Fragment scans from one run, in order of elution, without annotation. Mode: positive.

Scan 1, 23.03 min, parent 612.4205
270.9789 (5) 610.4040 (6) 612.4198 (100)

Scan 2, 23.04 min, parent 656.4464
226.9520 (4) 654.4268 (6) 654.9346 (5) 656.4466 (100)

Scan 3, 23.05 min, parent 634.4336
90.9769 (39) 158.9641 (8) 226.9518 (76) 227.9548 (4) 294.9396 (7) 362.9265 (22)
430.9150 (8) 632.9167 (3) 634.4330 (100)

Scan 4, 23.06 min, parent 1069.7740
226.9512 (4) 771.5222 (4) 1067.7561 (30) 1069.7700 (100)

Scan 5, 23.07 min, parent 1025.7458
90.9772 (4) 226.9523 (4) 1023.7296 (34) 1025.7460 (100)

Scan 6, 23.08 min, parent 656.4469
654.9357 (3) 656.4454 (100)

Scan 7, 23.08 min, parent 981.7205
90.9766 (4) 226.9513 (8) 979.7041 (35) 981.7198 (100)

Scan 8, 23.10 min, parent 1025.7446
1023.7316 (36) 1025.7472 (100)

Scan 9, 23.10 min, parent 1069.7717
226.9529 (3) 1067.7560 (35) 1069.7727 (100)

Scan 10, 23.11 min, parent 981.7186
90.9768 (4) 226.9524 (10) 979.7066 (36) 981.7216 (100)

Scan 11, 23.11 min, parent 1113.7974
90.9770 (6) 226.9522 (7) 362.9276 (4) 815.5506 (6) 1111.7832 (32) 1113.7988 (100)

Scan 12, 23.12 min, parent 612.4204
270.9799 (3) 610.4066 (3) 612.4203 (100)

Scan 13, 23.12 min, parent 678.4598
676.9470 (3) 678.4597 (100)

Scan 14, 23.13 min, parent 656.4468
654.4659 (4) 656.4476 (100)

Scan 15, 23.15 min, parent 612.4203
611.4122 (37) 611.9136 (29) 612.4195 (100)

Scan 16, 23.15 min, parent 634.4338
90.9768 (18) 158.9642 (3) 226.9513 (44) 294.9395 (4) 362.9268 (11) 430.9128 (4)
632.4856 (10) 632.9171 (2) 634.4326 (100)

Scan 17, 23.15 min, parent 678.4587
270.9773 (4) 678.4577 (100)

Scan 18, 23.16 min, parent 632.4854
90.9766 (34) 158.9638 (8) 226.9518 (100) 294.9387 (5) 309.2790 (4) 348.2519 (7)
362.9257 (16) 632.4839 (41)

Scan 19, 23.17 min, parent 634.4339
90.9769 (11) 158.9642 (4) 226.9519 (35) 227.9543 (2) 294.9387 (3) 309.2805 (1)
348.2522 (1) 362.9271 (8) 430.9146 (3) 632.4176 (1) 632.4853 (11) 632.9185 (1)
634.4335 (100)

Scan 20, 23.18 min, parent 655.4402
370.2327 (7) 655.4396 (100)

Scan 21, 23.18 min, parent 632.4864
90.9768 (29) 158.9651 (6) 226.9518 (100) 294.9390 (7) 309.2791 (4) 348.2511 (11)
362.9275 (11) 632.4858 (38)

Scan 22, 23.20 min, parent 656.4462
120.0035 (2) 370.2329 (8) 654.4697 (4) 656.4470 (100)

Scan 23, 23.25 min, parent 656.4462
120.0028 (2) 309.2802 (1) 370.2324 (7) 371.2381 (1) 656.4465 (100)

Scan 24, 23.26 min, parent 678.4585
309.2786 (2) 678.4590 (100)

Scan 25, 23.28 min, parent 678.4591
309.2786 (2) 678.4589 (100)

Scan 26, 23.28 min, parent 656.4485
120.0037 (1) 370.2325 (6) 656.4453 (100)

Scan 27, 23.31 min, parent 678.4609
129.9881 (2) 307.2634 (2) 309.2784 (2) 678.4601 (100)

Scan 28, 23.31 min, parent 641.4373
90.9768 (11) 573.4487 (100) 574.4521 (35) 575.4557 (7)

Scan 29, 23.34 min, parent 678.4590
85.9979 (2) 129.9876 (4) 307.2639 (2) 309.2803 (2) 678.4596 (100)

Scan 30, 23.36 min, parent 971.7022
90.9774 (4) 158.9641 (2) 226.9525 (6) 362.9276 (4) 430.9150 (4) 971.7015 (100)

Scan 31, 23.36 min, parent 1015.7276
90.9771 (3) 1015.7272 (100)

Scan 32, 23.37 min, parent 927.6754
927.6741 (100)

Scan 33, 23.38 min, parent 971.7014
90.9769 (6) 158.9642 (3) 226.9526 (5) 362.9268 (3) 430.9146 (4) 498.9038 (2)
971.7017 (100)

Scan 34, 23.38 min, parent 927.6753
226.9509 (2) 927.6749 (100)

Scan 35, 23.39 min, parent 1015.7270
90.9769 (3) 226.9506 (2) 733.4688 (2) 1015.7270 (100)

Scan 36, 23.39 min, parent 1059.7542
1059.7526 (100)

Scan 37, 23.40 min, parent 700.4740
90.9770 (11) 158.9638 (2) 226.9515 (14) 294.9402 (4) 307.2640 (3) 309.2791 (2)
362.9272 (9) 430.9142 (5) 700.4738 (100)

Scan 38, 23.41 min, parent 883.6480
226.9517 (3) 265.9655 (2) 883.6495 (100)

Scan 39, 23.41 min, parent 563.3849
90.9771 (8) 158.9640 (3) 226.9525 (38) 294.9392 (3) 362.9287 (5) 561.3986 (14)
561.4528 (3) 563.3854 (100)

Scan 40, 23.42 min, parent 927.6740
226.9528 (4) 927.6757 (100)

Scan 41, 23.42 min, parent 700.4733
90.9770 (16) 158.9639 (4) 226.9527 (22) 294.9400 (4) 307.2629 (2) 309.2800 (3)
362.9271 (14) 430.9151 (4) 700.4736 (100)

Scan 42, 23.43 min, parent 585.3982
226.9519 (3) 585.3977 (100)

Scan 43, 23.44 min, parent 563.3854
90.9770 (12) 158.9652 (3) 226.9521 (43) 362.9277 (6) 561.3976 (14) 563.3848 (100)

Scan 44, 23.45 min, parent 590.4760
348.2515 (4) 588.3834 (2) 588.8857 (2) 590.4756 (100)

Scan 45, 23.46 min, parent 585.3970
227.2017 (1) 585.3971 (100)

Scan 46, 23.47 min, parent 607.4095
226.9522 (4) 227.2002 (2) 265.9630 (6) 605.4239 (7) 607.4109 (100)

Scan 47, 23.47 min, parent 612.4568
370.2330 (12) 612.4570 (100)

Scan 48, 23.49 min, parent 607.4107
226.9526 (2) 227.2002 (2) 265.9637 (2) 309.2791 (1) 605.4236 (4) 607.4114 (100)

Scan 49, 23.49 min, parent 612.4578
370.2341 (12) 610.4339 (2) 612.4582 (100)

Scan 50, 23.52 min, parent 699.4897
90.9769 (2) 120.0038 (8) 226.9509 (4) 286.2121 (2) 287.1942 (2) 312.2294 (3)
326.2436 (2) 427.2543 (3) 457.2643 (2) 669.4781 (24) 670.4813 (11) 671.4847 (2)
699.4888 (100)

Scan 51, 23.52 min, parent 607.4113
227.2024 (1) 309.2791 (1) 605.4238 (6) 607.4108 (100)

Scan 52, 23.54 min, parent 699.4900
62.9816 (2) 104.0087 (2) 116.0081 (2) 120.0033 (7) 286.2142 (1) 287.1963 (1)
312.2273 (3) 427.2541 (4) 428.2592 (1) 457.2668 (1) 669.4796 (26) 670.4836 (9)
671.4861 (2) 699.4892 (100)

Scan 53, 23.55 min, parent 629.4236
227.2008 (2) 629.4232 (100)

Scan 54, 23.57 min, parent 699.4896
62.9815 (2) 104.0083 (1) 116.0085 (2) 120.0035 (8) 286.2127 (1) 287.1972 (1)
312.2285 (4) 326.2434 (1) 427.2537 (4) 457.2672 (1) 669.4805 (26) 670.4833 (8)
671.4863 (2) 699.4903 (100)

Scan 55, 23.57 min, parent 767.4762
116.0092 (2) 120.0033 (8) 286.2126 (3) 312.2283 (5) 326.2447 (3) 427.2557 (7)
669.4785 (6) 670.4835 (3) 699.4902 (100) 700.4929 (42) 701.4968 (11) 721.4714 (10)
722.4757 (3) 765.5040 (3)

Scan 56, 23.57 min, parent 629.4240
90.9766 (1) 227.2006 (3) 561.4498 (8) 562.4542 (3) 629.4246 (100)

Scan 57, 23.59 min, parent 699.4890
62.9818 (2) 104.0075 (1) 116.0082 (2) 120.0033 (10) 286.2118 (2) 287.1937 (2)
312.2281 (4) 427.2534 (3) 457.2664 (1) 561.4496 (1) 669.4785 (23) 670.4816 (9)
671.4843 (2) 699.4886 (100)

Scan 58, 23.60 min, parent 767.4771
104.0084 (3) 116.0081 (3) 120.0037 (12) 312.2275 (9) 427.2535 (7) 669.4794 (8)
670.4816 (3) 699.4897 (100) 700.4932 (45) 701.4961 (9) 721.4695 (11) 722.4760 (4)
765.5054 (4)

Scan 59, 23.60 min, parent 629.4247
227.2018 (3) 561.4500 (22) 562.4518 (10) 563.4578 (3) 629.4246 (100)

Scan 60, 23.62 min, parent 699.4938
62.9816 (2) 104.0082 (2) 116.0085 (2) 120.0032 (8) 286.2112 (1) 287.1959 (1)
312.2278 (4) 427.2545 (5) 457.2661 (2) 561.4496 (2) 669.4789 (24) 670.4821 (10)
671.4849 (2) 699.4890 (100)

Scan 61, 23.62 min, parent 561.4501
299.2594 (4) 561.4489 (100)

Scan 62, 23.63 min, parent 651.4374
227.2008 (3) 308.2590 (5) 309.2812 (2) 326.2697 (3) 649.4487 (7) 651.4368 (100)

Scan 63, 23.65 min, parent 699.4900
62.9814 (2) 116.0081 (1) 120.0032 (7) 286.2131 (2) 312.2275 (4) 427.2543 (4)
428.2588 (1) 457.2638 (2) 561.4508 (2) 562.4518 (1) 669.4779 (26) 670.4819 (10)
671.4854 (2) 699.4893 (100)

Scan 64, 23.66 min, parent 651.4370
227.2005 (3) 308.2576 (4) 309.2773 (2) 649.4492 (7) 651.4367 (100)

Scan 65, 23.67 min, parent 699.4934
62.9820 (2) 104.0083 (2) 116.0085 (2) 120.0033 (7) 286.2112 (1) 312.2280 (4)
326.2427 (1) 427.2549 (5) 457.2649 (2) 561.4489 (2) 669.4780 (26) 670.4816 (11)
671.4837 (2) 699.4889 (100)

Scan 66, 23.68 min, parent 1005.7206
1005.7208 (100)

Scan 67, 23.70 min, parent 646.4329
227.2005 (2) 646.4333 (100)

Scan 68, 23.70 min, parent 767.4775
90.9763 (3) 116.0080 (3) 120.0028 (8) 286.2119 (3) 312.2268 (7) 326.2421 (3)
427.2534 (5) 669.4789 (8) 699.4883 (100) 700.4910 (36) 701.4942 (10) 721.4697 (10)
722.4709 (4) 765.5034 (6)

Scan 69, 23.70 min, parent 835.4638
120.0037 (11) 226.9515 (7) 286.2120 (4) 312.2266 (10) 427.2542 (14) 669.4786 (6)
699.4888 (100) 700.4930 (39) 701.4944 (9) 721.4707 (18) 722.4739 (9) 767.4741 (9)

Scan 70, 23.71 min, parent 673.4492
227.2008 (4) 308.2575 (4) 673.4487 (100)

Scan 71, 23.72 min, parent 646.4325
646.4338 (100)

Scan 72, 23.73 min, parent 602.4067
602.4068 (100)

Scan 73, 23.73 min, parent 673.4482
308.2589 (5) 673.4493 (100)

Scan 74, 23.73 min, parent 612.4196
610.4004 (3) 610.4349 (5) 612.4209 (100)

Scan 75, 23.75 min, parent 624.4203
621.9274 (2) 622.0315 (5) 624.4203 (100)

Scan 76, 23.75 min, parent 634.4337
90.9763 (9) 226.9517 (21) 362.9268 (6) 602.4078 (5) 632.4429 (3) 634.4333 (100)

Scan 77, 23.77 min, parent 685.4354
685.4349 (100)

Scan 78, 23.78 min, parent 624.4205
621.9271 (2) 622.0298 (3) 622.4327 (2) 624.4205 (100)

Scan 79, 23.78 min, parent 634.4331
90.9764 (10) 158.9637 (3) 226.9510 (18) 362.9276 (4) 602.4054 (2) 632.4482 (2)
634.4331 (100)

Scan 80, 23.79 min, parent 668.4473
226.9508 (3) 634.4347 (8) 634.9372 (7) 635.4363 (3) 668.4464 (100)

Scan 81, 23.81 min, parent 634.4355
90.9770 (9) 158.9642 (2) 226.9522 (24) 294.9413 (3) 362.9257 (5) 602.9073 (2)
632.4494 (3) 634.4343 (100)

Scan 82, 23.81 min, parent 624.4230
621.9266 (2) 622.0280 (3) 624.4207 (100)

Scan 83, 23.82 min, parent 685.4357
685.4366 (100)

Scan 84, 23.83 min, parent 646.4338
643.9420 (2) 644.4451 (1) 646.4351 (100)

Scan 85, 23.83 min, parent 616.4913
616.4918 (100)

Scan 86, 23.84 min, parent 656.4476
308.2589 (2) 413.3028 (2) 624.4233 (4) 624.9210 (2) 656.4482 (100)

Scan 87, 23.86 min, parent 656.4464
308.2582 (3) 624.4200 (3) 624.9226 (2) 654.4632 (2) 654.9382 (2) 656.4476 (100)

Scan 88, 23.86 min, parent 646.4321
643.9418 (2) 644.4401 (1) 646.4338 (100)

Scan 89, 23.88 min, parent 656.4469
308.2589 (2) 624.4213 (3) 624.9246 (3) 654.4465 (1) 656.4470 (100)

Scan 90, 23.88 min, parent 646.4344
309.2789 (2) 576.4683 (1) 643.9366 (1) 644.4404 (1) 646.4337 (100)

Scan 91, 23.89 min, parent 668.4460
226.9526 (2) 309.2791 (2) 665.9537 (2) 668.4463 (100)

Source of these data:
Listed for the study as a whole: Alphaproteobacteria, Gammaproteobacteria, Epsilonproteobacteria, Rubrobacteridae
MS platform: maXis
Material: bacterial cells
Method: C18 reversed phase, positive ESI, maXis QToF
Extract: acetone extract of biomass
Study: A metabolomics toolbox to assess and compare the metabolic potential of unexplored recalcitrant bacteria
Keywords: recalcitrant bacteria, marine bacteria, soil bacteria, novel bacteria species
